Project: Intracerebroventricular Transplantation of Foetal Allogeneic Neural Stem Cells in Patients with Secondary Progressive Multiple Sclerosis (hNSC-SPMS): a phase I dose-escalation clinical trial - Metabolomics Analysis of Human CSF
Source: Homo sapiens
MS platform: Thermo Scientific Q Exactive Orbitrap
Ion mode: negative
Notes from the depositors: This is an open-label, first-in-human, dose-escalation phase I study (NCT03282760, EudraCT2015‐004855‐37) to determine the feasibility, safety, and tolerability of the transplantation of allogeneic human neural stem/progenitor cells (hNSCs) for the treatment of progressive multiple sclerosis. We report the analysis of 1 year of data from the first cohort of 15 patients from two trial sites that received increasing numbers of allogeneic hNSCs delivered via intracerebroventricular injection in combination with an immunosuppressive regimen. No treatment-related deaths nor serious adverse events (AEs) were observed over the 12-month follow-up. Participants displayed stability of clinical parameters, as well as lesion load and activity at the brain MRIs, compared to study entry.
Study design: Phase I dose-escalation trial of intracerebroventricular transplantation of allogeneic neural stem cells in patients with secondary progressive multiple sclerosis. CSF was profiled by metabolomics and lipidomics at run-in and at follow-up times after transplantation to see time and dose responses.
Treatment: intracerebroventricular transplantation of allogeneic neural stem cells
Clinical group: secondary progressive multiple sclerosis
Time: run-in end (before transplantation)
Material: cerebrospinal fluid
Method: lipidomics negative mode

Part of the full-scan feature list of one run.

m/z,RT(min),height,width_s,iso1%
241.119,4.42,8.1e3,2,-
179.955,4.43,3.4e4,47,-
164.839,4.43,2.2e4,27,-
312.173,4.43,1.6e4,63,-
306.201,4.43,1.2e4,37,-
239.159,4.43,1.1e4,29,-
227.973,4.43,1.0e4,5,-
388.177,4.43,8.1e3,6,-
187.884,4.43,8.0e3,7,-
243.899,4.43,6.1e4,27,-
227.108,4.43,4.2e4,74,-
245.895,4.43,2.7e4,26,-
455.202,4.43,1.2e4,23,-
156.990,4.43,8.4e3,6,-
683.323,4.43,8.1e3,8,-
417.192,4.44,5.5e4,45,25
417.323,4.44,2.1e4,32,-
154.933,4.44,1.7e4,28,-
705.572,4.44,1.7e4,34,-
265.947,4.44,1.4e4,29,-
574.110,4.44,1.0e4,13,-
224.129,4.44,7.7e3,2,-
330.984,4.44,6.9e3,3,-
478.253,4.45,6.5e4,63,-
469.030,4.45,2.6e4,28,-
490.254,4.45,1.4e4,10,-
448.065,4.45,8.7e3,4,-
747.137,4.45,7.7e3,4,-
500.091,4.46,2.3e4,30,-
181.952,4.46,2.0e4,39,-
485.004,4.46,1.8e4,27,-
455.166,4.46,1.5e4,29,-
454.209,4.46,9.7e3,23,-
173.081,4.46,8.7e3,8,-
441.254,4.46,8.3e3,18,-
387.027,4.47,5.0e4,30,15
501.206,4.47,3.4e4,33,36
211.929,4.47,2.9e4,28,-
649.010,4.47,1.6e4,28,-
320.998,4.47,1.5e4,27,-
633.036,4.47,1.3e4,25,-
413.223,4.47,1.2e4,6,-
311.169,4.47,8.5e4,69,-
397.245,4.47,1.8e4,31,-
391.317,4.47,1.6e4,34,-
527.256,4.47,1.5e4,58,-
170.910,4.47,1.3e4,30,-
647.130,4.47,1.2e4,25,-
585.286,4.47,9.6e3,7,-
762.395,4.47,8.3e3,6,-
126.904,4.48,3.1e4,82,-
596.122,4.48,9.6e3,3,-
194.981,4.48,9.5e3,18,-
198.907,4.49,4.8e4,60,-
139.006,4.49,4.1e4,65,-
615.297,4.49,1.0e4,3,-
359.150,4.49,9.2e3,6,-
375.043,4.49,8.8e3,5,-
519.104,4.49,8.6e3,14,-
164.963,4.49,7.0e3,6,-
325.185,4.50,7.9e4,69,22
263.950,4.50,3.5e4,43,-
212.927,4.50,1.5e4,32,-
497.168,4.50,9.3e3,10,-
227.973,4.50,8.8e3,3,-
571.112,4.50,3.2e4,31,-
237.950,4.50,1.2e4,29,-
680.550,4.50,9.9e3,5,-
206.974,4.51,3.5e4,29,-
422.191,4.51,1.7e4,31,-
478.217,4.51,1.3e4,33,-
473.219,4.51,9.6e3,29,-
509.120,4.51,8.3e3,3,-
203.059,4.51,8.2e3,6,-
164.071,4.51,8.1e3,5,-
195.933,4.52,3.7e4,32,-
511.234,4.52,1.8e4,54,-
209.085,4.52,1.2e4,59,-
207.139,4.52,1.1e4,6,-
156.990,4.52,8.0e3,5,-
200.904,4.52,1.8e4,60,-
307.195,4.52,1.1e4,57,-
387.098,4.52,8.8e3,8,-
297.153,4.53,3.5e4,68,-
447.135,4.53,2.0e4,29,-
414.159,4.53,1.5e4,33,-
275.045,4.53,1.0e4,6,-
250.156,4.53,9.4e3,10,-
270.146,4.53,9.2e3,4,-
391.192,4.53,8.4e3,9,-
339.327,4.53,7.0e3,5,-
375.182,4.54,7.1e4,68,-
526.253,4.54,6.4e4,65,-
421.187,4.54,6.3e4,67,-
477.214,4.54,3.8e4,58,-
171.077,4.54,9.5e3,10,-
701.334,4.55,2.2e4,33,51
567.297,4.55,2.0e4,31,-
367.359,4.55,9.0e3,6,-
704.599,4.55,8.5e3,4,-
184.927,4.55,5.1e4,62,-
403.001,4.55,2.3e4,25,-
551.033,4.55,2.0e4,25,-
181.053,4.55,1.6e4,66,-
311.296,4.55,1.5e4,79,-
135.047,4.55,1.3e4,38,-
438.177,4.55,1.2e4,29,-
300.026,4.55,9.6e3,18,-
331.996,4.55,7.5e3,4,-
413.155,4.56,5.5e4,32,-
191.858,4.56,1.8e4,28,-
243.180,4.56,1.1e4,18,-
271.941,4.56,1.1e4,18,-
282.252,4.56,9.3e3,10,-
261.030,4.56,9.1e3,6,-
228.111,4.56,8.8e3,13,-
191.082,4.56,7.3e3,3,-
468.289,4.56,7.3e3,4,-
481.303,4.56,7.1e3,4,-
301.145,4.57,6.5e4,68,-
189.861,4.57,2.5e4,39,-
389.292,4.57,1.4e4,8,-
500.978,4.57,8.5e3,5,-
761.391,4.57,1.8e4,58,44
719.345,4.57,1.6e4,37,-
773.634,4.57,1.1e4,5,-
596.122,4.57,9.2e3,8,-
572.113,4.59,1.5e4,30,-
159.102,4.59,9.1e3,6,-
227.140,4.59,8.8e3,4,-
373.064,4.59,7.9e3,6,-
166.993,4.60,3.2e4,88,-
152.936,4.60,2.0e4,32,-
237.124,4.60,8.3e3,3,-
195.969,4.61,9.4e3,7,-
279.164,4.61,9.3e3,6,-
229.930,4.61,8.4e3,4,-
142.019,4.61,8.1e3,4,-
301.024,4.61,7.9e3,5,-
222.952,4.61,2.4e4,44,-
357.142,4.61,1.6e4,30,-
196.842,4.61,7.9e3,7,-
288.031,4.62,7.5e4,64,-
225.926,4.62,5.4e4,64,-
169.086,4.62,1.0e4,10,-
429.124,4.62,8.7e3,10,-
208.950,4.63,2.4e4,86,-
391.306,4.63,1.8e4,41,-
266.152,4.63,1.3e4,76,-
413.222,4.63,1.2e4,11,-
292.026,4.63,9.1e3,7,-
199.108,4.63,7.7e3,3,-
490.254,4.63,7.4e3,4,-
343.192,4.63,1.9e4,57,-
222.988,4.63,9.4e3,5,-
279.233,4.63,8.2e3,3,-
275.045,4.63,8.1e3,6,-
164.962,4.63,7.6e3,5,-
321.051,4.63,7.5e3,3,-
160.097,4.63,7.4e3,3,-
270.146,4.63,7.4e3,2,-
188.082,4.63,6.9e3,4,-
582.981,4.64,1.1e4,17,-
585.287,4.64,7.6e3,3,-
283.228,4.64,7.3e3,5,-
305.216,4.65,2.3e4,55,-
177.968,4.65,1.4e4,38,-
218.876,4.65,1.3e4,41,-
166.835,4.65,1.1e4,24,-
156.990,4.65,1.0e4,18,-
646.132,4.65,1.0e4,4,-
664.984,4.65,9.5e3,3,-
238.948,4.65,7.9e3,3,-
215.093,4.65,9.4e3,4,-
187.884,4.65,7.3e3,3,-
201.098,4.66,7.2e3,5,-
126.055,4.68,8.6e3,10,-
162.965,4.68,1.6e4,44,-
197.930,4.68,1.4e4,50,-
199.046,4.68,9.6e3,9,-
204.000,4.69,7.9e4,32,12
334.970,4.69,5.1e4,5,21
320.955,4.69,2.0e4,7,-
205.961,4.69,2.0e4,38,-
190.859,4.69,1.7e4,30,-
247.014,4.69,1.4e4,34,-
554.347,4.69,9.8e3,9,-
219.977,4.70,9.0e4,33,-
178.978,4.70,5.7e4,30,-
194.955,4.70,3.9e4,32,-
163.839,4.70,3.8e4,35,-
360.977,4.70,2.8e4,3,-
178.942,4.70,2.1e4,35,-
350.948,4.70,2.1e4,6,-
320.990,4.70,2.0e4,3,-
192.994,4.70,1.9e4,38,-
192.856,4.70,1.7e4,25,-
330.984,4.70,1.6e4,3,-
517.005,4.70,1.5e4,2,-
171.014,4.70,1.3e4,34,-
